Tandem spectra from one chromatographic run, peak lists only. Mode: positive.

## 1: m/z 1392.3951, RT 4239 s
514.507 14
677.755 13
705.445 14
766.919 14
783.964 15
785.735 11
791.937 28
793.537 14
804.930 20
806.872 18
831.993 38
949.068 31
1032.218 14
1054.848 24
1068.069 15
1102.207 18
1104.060 21
1108.394 22
1110.882 12
1204.453 21
1276.309 21
1279.523 24
1321.836 29
1327.238 13
1328.596 12
1329.906 21
1332.425 50
1333.576 20
1334.456 11
1348.323 20
1350.915 10
1356.067 17
1360.815 11
1374.142 76
1375.380 100
1384.330 20

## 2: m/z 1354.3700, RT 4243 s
281.073 23
281.997 12
283.159 6
297.025 7
325.039 8
326.068 8
326.985 12
330.190 5
341.109 45
342.076 37
343.105 32
355.043 90
356.093 37
357.026 58
358.111 11
359.064 5
369.106 6
415.134 7
417.100 7
429.173 100
430.164 50
431.134 61
432.254 39
433.213 13
443.295 5
503.283 24
504.185 25
505.209 26
506.327 9
577.017 5
965.460 5
1308.536 6
1320.898 7
1321.524 8
1336.439 12
1337.372 8

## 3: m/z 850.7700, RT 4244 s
549.621 33
550.631 98
551.589 100
552.534 3
575.684 9
576.654 31
577.643 48
578.645 40
579.626 46
603.644 6
604.664 25
605.646 35
833.850 41

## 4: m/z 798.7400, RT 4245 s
496.553 3
497.604 3
523.595 28
524.606 90
525.571 100
526.518 3
538.579 4
539.599 5
551.652 13
552.619 54
553.599 66
581.752 2

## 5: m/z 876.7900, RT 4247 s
575.640 29
576.629 92
577.605 100
578.658 3
603.677 12
604.642 42
605.602 48
606.302 2
841.987 2
858.886 3
859.888 46

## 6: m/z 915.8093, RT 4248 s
549.562 10
577.622 6
578.590 10
589.439 8
591.649 7
592.687 7
601.595 9
603.681 15
606.564 7
613.686 6
614.738 18
615.668 10
616.773 15
618.645 10
628.762 5
629.654 9
630.760 9
632.712 5
633.634 14
634.692 5
643.726 14
659.498 7
660.589 6
673.757 5
830.844 10
837.965 5
855.894 17
857.006 6
857.782 6
859.708 13
879.644 7
880.810 17
883.986 10
897.116 19
898.085 53
898.898 100

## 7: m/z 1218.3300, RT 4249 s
608.669 49
609.673 100
610.676 49

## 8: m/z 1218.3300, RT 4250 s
608.886 51
609.781 100
610.692 48
611.419 3

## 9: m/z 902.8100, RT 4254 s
93.070 6
95.085 37
96.089 10
97.101 16
107.086 7
109.101 21
110.104 6
111.117 7
121.101 17
122.104 5
123.116 10
124.120 4
135.116 13
136.120 7
137.132 7
149.132 8
184.074 3
245.226 4
247.242 4
248.246 5
263.237 5
265.252 17
266.254 14
339.286 5
340.292 10
575.504 6
576.507 13
577.505 14
601.518 17
602.521 77
603.524 100
604.536 37
605.539 48
630.551 8
631.555 14
804.980 3

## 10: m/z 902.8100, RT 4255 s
575.622 6
576.637 13
577.635 13
578.648 3
579.663 2
601.675 22
602.656 88
603.642 100
604.635 52
605.617 49
606.353 3
629.681 4
630.663 12
631.659 16
867.883 12
885.066 9
885.912 99

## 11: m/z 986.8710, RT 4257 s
423.342 12
550.689 8
575.553 14
577.660 9
579.748 7
600.889 6
603.720 7
604.712 8
703.796 9
730.818 12
733.641 9
734.650 17
735.777 14
836.901 6
857.756 6
898.102 11
908.948 6
911.163 7
912.783 6
915.304 10
926.149 27
927.237 10
928.029 11
929.360 14
930.581 6
933.354 11
940.169 6
941.036 8
943.016 11
951.121 6
952.040 22
968.177 36
968.990 100
969.953 100
970.743 14
975.395 14

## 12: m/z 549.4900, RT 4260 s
121.078 3
123.112 3
135.100 5
137.123 3
149.119 3
211.203 6
219.208 7
237.196 20
239.252 12
247.257 2
265.260 11
285.276 5
293.343 2
311.287 5
313.306 100
314.060 3
475.559 3
531.562 3
532.691 7

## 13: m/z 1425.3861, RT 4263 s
325.039 19
326.045 6
326.978 11
328.015 5
341.099 31
342.100 17
343.050 7
355.098 67
356.124 25
357.096 25
358.859 3
369.196 5
400.955 3
415.124 11
416.205 8
429.087 100
430.100 35
431.173 20
431.831 2
503.208 44
504.276 30
505.203 19
577.278 8
578.109 2
651.732 2
725.929 2
851.108 2
893.889 3
1169.844 4
1170.526 6
1171.466 3
1241.221 3
1338.721 3
1392.772 10
1393.420 6
1399.350 3

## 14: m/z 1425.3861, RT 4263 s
325.083 9
326.019 6
327.052 12
328.021 5
341.067 47
342.051 17
355.019 59
356.146 28
369.104 6
385.892 3
415.031 11
416.021 11
428.128 3
429.187 100
430.134 45
489.915 2
503.131 35
504.203 22
575.790 4
577.160 6
577.974 3
603.695 2
725.383 2
851.582 3
877.727 2
947.280 4
1168.235 2
1170.225 4
1249.419 2
1389.530 2
1390.281 4
1391.765 11
1392.444 2
1408.463 3

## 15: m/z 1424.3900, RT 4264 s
325.023 16
326.950 8
340.977 50
355.025 79
359.054 2
369.117 6
415.077 12
428.469 2
429.093 100
430.089 3
503.141 51
575.542 4
577.122 9
651.240 3
849.622 7
1167.932 3
1169.187 4
1390.465 4
1391.340 8

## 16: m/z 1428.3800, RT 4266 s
327.028 26
340.986 41
342.138 21
343.050 43
345.084 13
354.271 6
355.073 67
356.099 10
357.076 38
358.072 4
359.100 7
369.215 11
371.122 7
416.029 19
417.151 6
427.673 5
429.113 100
430.255 96
431.163 95
432.164 28
433.115 22
490.087 7
503.232 38
504.202 31
505.221 45
506.228 25
578.319 6
580.317 8
637.307 4
728.310 6
825.756 6
827.696 4
1170.901 4
1171.543 9
1394.458 16
1395.337 12

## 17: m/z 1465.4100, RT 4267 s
425.482 42
603.670 27
718.926 41
724.604 39
770.230 35
775.751 54
811.779 47
845.623 36
855.868 35
878.703 90
905.965 53
925.391 73
978.721 28
993.199 19
1024.177 30
1071.353 24
1085.046 38
1100.984 57
1174.947 20
1185.762 41
1190.472 49
1209.489 33
1255.127 51
1286.006 23
1306.429 23
1331.406 53
1353.270 38
1360.623 54
1380.079 33
1391.138 45
1404.535 53
1405.996 62
1406.599 100
1437.938 74
1446.629 53
1447.360 78

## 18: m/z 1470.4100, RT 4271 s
556.857 70
607.852 42
737.395 64
826.762 21
841.823 44
861.172 70
861.911 18
893.972 50
903.782 70
908.756 27
1095.186 34
1142.084 14
1148.173 59
1159.150 62
1169.990 42
1177.336 40
1348.650 25
1351.220 14
1383.051 73
1385.242 40
1410.484 41
1415.733 44
1416.680 100
1435.691 11
1440.944 37

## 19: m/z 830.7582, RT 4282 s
325.195 4
509.702 5
538.601 3
545.618 6
547.638 12
549.579 5
551.658 8
552.651 9
559.592 9
560.694 12
561.692 7
573.577 67
574.584 93
575.645 5
576.532 6
577.634 14
578.490 25
587.594 7
588.553 13
601.645 3
602.688 6
610.792 5
643.607 3
645.469 3
689.729 7
756.797 5
770.909 14
771.685 5
772.606 5
774.883 7
784.891 3
794.817 9
795.911 4
798.950 8
812.948 100
813.958 22

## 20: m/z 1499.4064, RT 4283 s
325.040 20
326.019 6
326.992 15
328.047 5
341.063 39
342.025 16
355.019 98
356.096 28
369.229 15
400.874 3
415.140 5
416.044 3
428.190 3
429.088 100
430.103 46
503.146 37
504.197 12
577.230 5
681.985 3
725.505 2
726.262 3
1160.123 2
1169.587 3
1170.228 3
1198.474 2
1233.054 2
1244.115 5
1260.428 3
1439.992 3
1465.590 9
1466.466 18
1470.380 4
1481.648 2

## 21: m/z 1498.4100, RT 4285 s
324.977 10
327.008 6
340.980 34
355.013 65
369.064 5
415.068 12
428.202 3
429.070 100
429.881 3
503.117 49
577.166 11
651.134 2
1465.230 8

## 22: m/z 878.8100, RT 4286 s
550.597 2
577.681 31
578.642 94
579.597 100
580.496 3
603.632 9
604.633 37
605.608 43
606.589 2
861.092 3
861.906 29

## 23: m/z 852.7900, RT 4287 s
550.644 4
551.635 22
552.628 59
553.604 61
577.676 24
578.647 84
579.609 100
580.664 2
606.668 3
607.638 4
835.812 17

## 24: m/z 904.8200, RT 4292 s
603.701 26
604.687 94
605.635 100
606.541 3
631.675 2
887.920 30

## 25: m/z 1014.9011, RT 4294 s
335.319 8
455.394 5
478.755 3
514.651 3
578.684 6
580.536 9
601.885 3
603.629 11
609.681 6
611.601 5
647.245 5
649.641 5
654.708 4
714.876 3
732.777 8
748.928 3
757.290 5
757.930 6
773.928 3
785.163 7
800.859 5
820.497 7
834.901 3
882.115 3
886.838 6
918.034 6
934.956 4
937.286 5
969.182 4
970.069 9
979.065 7
980.190 9
988.276 3
997.113 100
998.096 34
998.800 6

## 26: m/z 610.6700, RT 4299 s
591.891 100
592.878 10

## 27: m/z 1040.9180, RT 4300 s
355.258 8
506.425 16
530.598 5
534.391 9
536.525 8
601.897 6
603.831 7
604.622 7
627.120 9
658.815 5
660.802 7
686.814 6
756.967 6
777.969 5
789.646 14
807.576 9
812.571 6
839.180 6
844.697 9
868.545 6
899.174 13
909.036 9
939.211 6
955.212 8
980.728 15
983.192 10
987.791 7
995.403 5
997.079 5
1000.237 5
1005.224 17
1006.035 45
1009.120 15
1022.675 40
1023.309 100
1024.164 39

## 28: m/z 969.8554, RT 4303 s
508.496 6
577.669 8
603.699 25
604.648 5
605.742 10
618.684 8
629.717 13
631.724 7
632.596 6
648.660 4
649.829 6
650.765 28
656.708 5
658.834 4
665.058 5
669.772 9
683.738 4
686.886 7
688.698 20
715.010 5
717.625 9
782.859 5
812.106 5
838.038 5
868.979 4
884.108 6
884.877 6
909.811 37
912.112 8
913.984 4
933.745 4
934.998 9
951.120 28
952.070 100
953.072 62
954.012 5

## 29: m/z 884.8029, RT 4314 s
266.299 7
561.641 6
563.678 3
599.573 3
600.682 7
601.631 100
602.596 4
603.615 9
613.735 2
615.653 3
625.601 3
626.668 4
627.636 11
628.741 5
827.069 2
866.030 3
867.096 16
867.931 31

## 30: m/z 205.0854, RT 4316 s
96.097 2
101.950 3
105.137 15
109.073 7
119.121 12
121.113 8
131.088 4
134.148 4
135.064 9
139.182 5
143.146 6
145.005 11
148.124 15
149.030 100
149.871 3
156.966 3
163.053 47
163.953 20
170.128 3
177.175 6
187.119 58
188.201 29

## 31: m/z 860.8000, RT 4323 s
323.371 3
535.698 6
537.455 6
538.596 2
548.641 3
561.641 51
563.609 19
575.638 18
576.620 9
577.729 12
578.704 15
587.570 30
588.599 5
589.658 62
591.735 3
594.862 7
601.658 6
602.726 11
603.628 29
604.648 9
606.754 2
608.201 3
615.727 3
801.103 4
802.923 3
815.123 2
826.228 5
843.093 39
844.004 100

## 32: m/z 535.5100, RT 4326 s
123.017 7
127.131 11
135.094 9
137.171 10
141.128 9
155.160 10
165.161 9
177.227 5
183.043 10
219.224 20
225.279 26
237.207 48
239.152 6
263.328 20
269.316 6
279.339 9
281.214 73
289.337 24
293.294 9
295.331 29
296.344 46
297.354 26
307.373 36
313.296 9
461.514 6
475.380 6
477.312 12
499.442 9
503.253 21
517.014 11
517.687 87
519.055 100

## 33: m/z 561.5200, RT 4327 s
121.101 5
123.030 7
125.049 5
135.130 8
137.069 5
149.094 5
151.161 5
153.119 4
163.163 6
165.151 4
177.188 5
179.199 4
193.134 3
209.232 4
219.103 7
233.221 4
237.224 15
245.242 7
251.275 4
263.292 9
277.281 4
279.238 5
281.218 8
289.254 25
291.280 4
295.327 6
305.266 6
307.294 50
319.264 7
321.360 7
325.310 4
501.665 3
519.628 5
542.662 4
543.630 100
544.460 9

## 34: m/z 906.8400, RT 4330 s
577.665 8
578.623 23
579.606 21
603.672 14
604.656 47
605.665 77
606.649 95
607.624 100
608.431 3
631.705 5
632.647 14
633.687 18
889.173 6
889.969 32

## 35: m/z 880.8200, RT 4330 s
551.661 4
552.640 11
553.628 9
577.670 24
578.673 79
579.649 100
580.634 75
581.616 73
605.670 17
606.670 68
607.624 75
608.624 2
863.825 22

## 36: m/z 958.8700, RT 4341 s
576.630 2
577.561 3
578.616 3
579.623 2
601.566 2
602.643 6
603.636 12
604.642 16
605.630 13
606.617 4
607.619 3
629.640 7
630.667 21
631.672 26
632.663 24
633.664 22
655.701 3
656.679 8
657.700 23
658.696 53
659.663 57
660.682 10
661.669 9
684.681 4
685.716 5
686.696 3
687.681 4
922.992 2
923.950 13
940.960 19
941.935 100
942.728 3

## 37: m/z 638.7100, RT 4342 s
619.854 100
620.848 56

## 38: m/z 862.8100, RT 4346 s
240.272 8
241.293 8
267.314 4
537.634 4
538.713 9
539.658 6
549.609 8
551.682 4
562.666 5
563.667 100
565.591 10
575.737 11
577.555 68
578.659 32
579.694 28
580.683 7
589.674 41
590.651 4
591.653 27
592.618 4
594.727 28
595.863 4
603.608 36
604.652 33
605.688 44
606.603 9
611.338 5
617.591 7
799.997 9
803.629 4
804.708 7
810.133 3
816.162 3
827.769 8
844.971 31
845.903 49

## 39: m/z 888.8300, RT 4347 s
266.210 7
268.277 4
536.615 3
537.673 4
551.722 3
563.598 10
564.703 7
565.621 12
575.593 6
576.630 4
577.613 7
585.571 3
587.714 6
588.624 3
589.580 61
590.684 3
591.625 8
601.590 4
603.637 60
604.614 78
605.631 100
606.668 10
607.529 2
615.531 11
617.668 10
629.644 7
630.696 6
631.659 8
632.756 5
829.058 4
830.986 3
852.841 2
853.830 7
870.128 4
870.989 32
871.896 56

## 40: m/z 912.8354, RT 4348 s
266.261 5
561.589 16
563.592 8
589.642 16
603.652 5
613.721 8
615.747 7
626.689 4
627.600 8
628.623 6
629.648 62
630.661 6
653.735 5
655.637 7
656.739 3
849.833 3
854.964 2
878.040 3
894.054 6
895.043 17
895.924 100
896.722 2

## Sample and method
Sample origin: Homo sapiens
MS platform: LTQ Orbitrap Velos
Sample: extract: MPLEx chloroform/methanol, organic phase; material: primary human airway epithelial cells; method: lipidomics, positive mode, LTQ Orbitrap Velos, HSS T3 column; treatment: mock infection; time: 36 h
Data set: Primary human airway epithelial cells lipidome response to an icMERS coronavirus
